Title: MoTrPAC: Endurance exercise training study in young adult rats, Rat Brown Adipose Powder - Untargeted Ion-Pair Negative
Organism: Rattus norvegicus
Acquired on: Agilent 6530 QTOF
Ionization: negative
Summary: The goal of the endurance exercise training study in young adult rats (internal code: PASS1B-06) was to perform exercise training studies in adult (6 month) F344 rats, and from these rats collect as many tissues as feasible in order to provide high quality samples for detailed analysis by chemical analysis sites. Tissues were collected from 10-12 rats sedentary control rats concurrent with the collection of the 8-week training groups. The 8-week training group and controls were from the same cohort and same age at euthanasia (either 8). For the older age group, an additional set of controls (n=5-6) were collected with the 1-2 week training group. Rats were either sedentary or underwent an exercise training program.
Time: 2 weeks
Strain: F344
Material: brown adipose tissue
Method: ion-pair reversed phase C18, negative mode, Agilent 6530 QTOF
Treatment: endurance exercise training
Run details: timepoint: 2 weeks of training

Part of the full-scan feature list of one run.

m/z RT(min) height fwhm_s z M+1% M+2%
790.035 10.07 2.5e3 6 1 42 44
706.122 10.09 7.5e3 6 1 31 -
791.096 10.09 2.7e3 7 1 36 21
1133.149 10.09 2.6e3 6 - - -
700.104 10.09 2.4e3 5 - - -
916.212 10.11 9.6e3 6 1 36 24
246.017 10.11 2.8e3 7 - - -
219.978 10.12 3.1e3 26 - - -
803.838 10.12 3.1e3 17 - - -
938.195 10.12 3.0e3 6 1 47 -
515.088 10.12 3.0e3 6 - - -
605.134 10.14 3.2e3 6 1 30 24
871.229 10.16 3.5e3 7 1 58 -
964.230 10.21 4.8e3 6 1 50 16
540.075 10.21 4.5e3 5 1 21 -
338.989 10.21 3.7e3 7 - - -
143.991 10.21 3.2e3 10 - - -
644.145 10.21 3.1e3 6 1 34 -
484.078 10.21 2.6e3 6 - - -
467.182 10.24 3.5e3 5 1 32 -
571.854 10.24 3.3e3 15 - - -
130.944 10.24 2.9e3 17 - - -
124.984 10.26 6.0e3 24 - - -
726.171 10.27 2.7e3 6 - - -
448.004 10.27 2.7e3 8 1 26 -
422.087 10.31 8.4e3 6 1 22 -
656.831 10.31 2.5e3 16 - - -
444.069 10.31 2.4e3 4 1 26 -
326.193 10.34 4.2e3 31 1 20 -
316.921 10.34 3.4e3 13 - - -
225.927 10.36 3.7e3 16 - - -
486.876 10.36 3.7e3 18 - - -
443.251 10.36 2.7e3 5 - - -
141.017 10.37 4.4e3 21 - - -
345.134 10.39 6.9e3 6 - - -
271.057 10.39 2.6e3 5 - - -
495.021 10.41 5.4e3 7 1 17 16
289.068 10.41 4.6e3 5 - - -
651.138 10.42 1.0e4 5 1 19 19
673.121 10.42 5.6e3 5 1 25 -
96.009 10.42 5.5e3 4 - - -
601.980 10.42 3.7e3 6 1 20 -
146.046 10.42 3.6e3 6 - - -
128.035 10.42 3.2e3 5 - - -
695.103 10.42 3.0e3 5 - - -
432.026 10.42 2.9e3 6 - - -
401.054 10.42 2.8e3 5 - - -
832.060 10.44 1.0e4 6 1 28 11
521.983 10.44 8.8e3 27 1 13 -
347.048 10.44 4.7e3 5 - - -
854.043 10.44 4.6e3 7 1 34 10
971.200 10.44 3.8e3 6 1 64 -
517.002 10.44 3.4e3 7 - - -
305.042 10.44 2.5e3 6 - - -
493.107 10.51 5.2e3 7 1 29 -
462.067 10.52 3.3e3 8 1 26 -
161.914 10.52 2.9e3 11 - - -
401.898 10.54 4.1e3 8 - - -
571.854 10.54 3.8e3 7 - - -
486.877 10.54 3.6e3 9 - - -
316.921 10.54 3.5e3 9 - - -
212.002 10.54 3.0e3 4 - - -
172.992 10.54 2.5e3 4 - - -
515.089 10.56 1.1e4 6 1 27 -
713.258 10.56 1.1e4 5 - - -
600.066 10.56 7.0e3 6 - - -
798.235 10.56 5.7e3 5 - - -
896.092 10.56 4.1e3 6 - - -
804.884 10.56 3.9e3 7 1 19 -
685.046 10.56 3.9e3 6 - - -
512.114 10.56 3.8e3 6 1 23 -
981.059 10.56 3.1e3 6 1 38 -
594.050 10.56 2.9e3 6 - - -
795.260 10.56 2.5e3 5 - - -
634.930 10.57 7.9e3 8 1 16 7
719.907 10.57 6.2e3 9 1 14 -
874.111 10.57 4.8e3 6 1 46 26
504.944 10.57 4.2e3 16 - - -
528.973 10.57 3.5e3 15 1 22 -
509.139 10.57 3.5e3 6 - - -
443.065 10.57 3.2e3 8 - - -
883.212 10.57 3.1e3 6 - - -
697.924 10.57 2.9e3 11 - - -
589.921 10.57 2.6e3 9 - - -
1003.052 10.57 2.6e3 5 - - -
918.076 10.57 2.4e3 5 - - -
549.952 10.61 3.3e3 10 - - -
465.107 10.61 3.1e3 5 - - -
1056.947 10.61 2.9e3 8 1 37 -
550.084 10.61 2.9e3 4 - - -
1078.931 10.61 2.9e3 7 1 33 -
1034.967 10.61 2.7e3 13 - - -
628.921 10.61 2.6e3 11 - - -
792.946 10.62 8.4e3 5 1 26 -
877.923 10.62 5.2e3 3 - - -
1173.948 10.62 4.1e3 5 1 46 -
786.928 10.62 3.0e3 6 - - -
720.964 10.62 2.5e3 6 - - -
348.153 10.62 2.5e3 3 - - -
1129.985 10.64 1.2e4 5 1 34 -
1151.968 10.64 7.7e3 5 - - -
701.951 10.64 4.4e3 5 - - -
913.007 10.64 3.8e3 4 - - -
1084.978 10.64 2.9e3 6 - - -
698.984 10.64 2.7e3 6 - - -
1106.959 10.64 2.6e3 5 - - -
679.967 10.66 5.0e3 6 1 25 -
678.954 10.66 4.8e3 5 - - -
902.018 10.66 3.1e3 4 2 64 -
616.976 10.66 3.0e3 6 - - -
1197.002 10.66 2.6e3 5 - - -
793.101 10.67 8.6e3 5 1 28 14
782.133 10.67 7.4e3 7 1 33 -
1193.136 10.67 3.7e3 5 1 53 25
832.099 10.67 2.4e3 10 1 36 -
878.079 10.69 3.6e3 5 1 21 -
283.083 10.71 2.8e3 6 - - -
828.113 10.72 3.6e3 7 1 41 -
593.021 10.74 4.5e3 7 1 27 -
882.117 10.74 3.0e3 7 - - -
497.067 10.74 2.8e3 5 1 36 -
391.572 10.76 2.7e3 5 - - -
1035.173 10.77 4.7e3 10 1 41 24
885.091 10.77 4.1e3 8 - - -
884.078 10.77 3.2e3 7 - - -
482.961 10.79 1.2e4 32 1 11 -
976.087 10.79 5.6e3 10 1 38 -
1061.064 10.79 3.1e3 9 1 30 -
934.188 10.81 3.1e3 7 - - -
146.966 10.82 7.2e3 8 - - -
782.134 10.82 6.7e3 8 1 37 -
638.030 10.82 5.9e3 7 1 19 -
432.126 10.82 3.5e3 5 - - -
320.062 10.82 2.6e3 6 - - -
719.907 10.86 3.9e3 8 - - -
776.110 10.87 6.1e3 7 1 30 -
755.074 10.87 5.2e3 6 1 22 -
417.118 10.87 3.5e3 6 - - -
634.929 10.89 5.4e3 7 1 16 -
851.043 10.89 3.9e3 4 1 28 -
1100.911 10.91 2.8e3 8 1 30 -
697.924 10.91 2.4e3 9 - - -
624.905 10.92 4.3e3 19 - - -
713.170 10.92 4.2e3 5 1 40 -
628.913 10.92 4.2e3 14 1 22 -
625.939 10.92 3.4e3 12 - - -
1094.895 10.92 3.0e3 12 - - -
1045.957 10.94 2.7e3 9 1 24 -
1072.913 10.96 9.1e3 9 1 29 16
1068.904 10.96 8.5e3 9 1 43 48
1042.951 10.96 3.6e3 6 1 29 -
1028.002 10.96 3.5e3 7 - - -
587.979 10.96 3.0e3 10 1 33 -
521.007 10.97 6.5e3 9 - - -
561.908 10.97 6.4e3 11 1 17 43
771.948 10.97 4.2e3 7 1 19 -
559.905 10.97 3.3e3 9 - - -
1035.469 10.97 2.4e3 6 - - -
652.047 10.99 9.0e3 6 1 23 10
835.042 10.99 4.4e3 6 1 25 -
623.924 10.99 2.4e3 11 - - -
1090.884 10.99 2.4e3 16 1 41 -
528.973 11.01 1.1e4 14 1 32 -
549.952 11.01 4.2e3 17 - - -
532.445 11.01 2.6e3 7 2 35 -
590.931 11.02 7.5e3 6 1 20 -
618.923 11.02 3.3e3 10 1 42 -
621.898 11.04 1.2e4 8 1 18 -
1087.878 11.04 6.2e3 9 1 45 19
739.203 11.04 4.9e3 15 1 38 -
748.114 11.04 4.9e3 6 1 30 -
576.912 11.04 2.6e3 8 - - -
1078.929 11.06 8.2e3 9 1 32 12
1100.912 11.06 4.5e3 7 1 23 -
643.879 11.06 4.3e3 12 1 21 -
1109.860 11.06 2.5e3 8 1 40 27
634.929 11.07 6.7e3 12 1 16 -
697.924 11.07 4.0e3 10 1 23 -
719.906 11.11 5.8e3 13 1 16 -
804.885 11.11 4.0e3 12 1 24 -
824.181 11.11 2.5e3 12 1 49 -
462.191 11.14 7.6e3 10 1 29 -
346.056 11.14 3.6e3 13 - - -
772.177 11.14 3.0e3 6 1 34 -
889.863 11.16 2.8e3 12 - - -
749.924 11.17 5.0e3 10 1 31 20
187.007 11.19 1.2e4 5 - - -
590.961 11.19 3.2e3 10 1 23 -
99.926 11.19 2.4e3 7 - - -
100.934 11.21 8.7e3 10 1 13 -
194.989 11.21 8.5e3 7 - - -
130.993 11.21 5.0e3 6 - - -
571.853 11.21 4.1e3 10 - - -
792.174 11.21 3.5e3 6 1 27 -
459.193 11.21 3.5e3 6 - - -
401.898 11.21 3.1e3 11 - - -
486.877 11.21 2.5e3 12 - - -
115.920 11.22 7.4e3 10 - - -
395.149 11.22 4.5e3 11 - - -
161.913 11.22 4.1e3 11 1 21 -
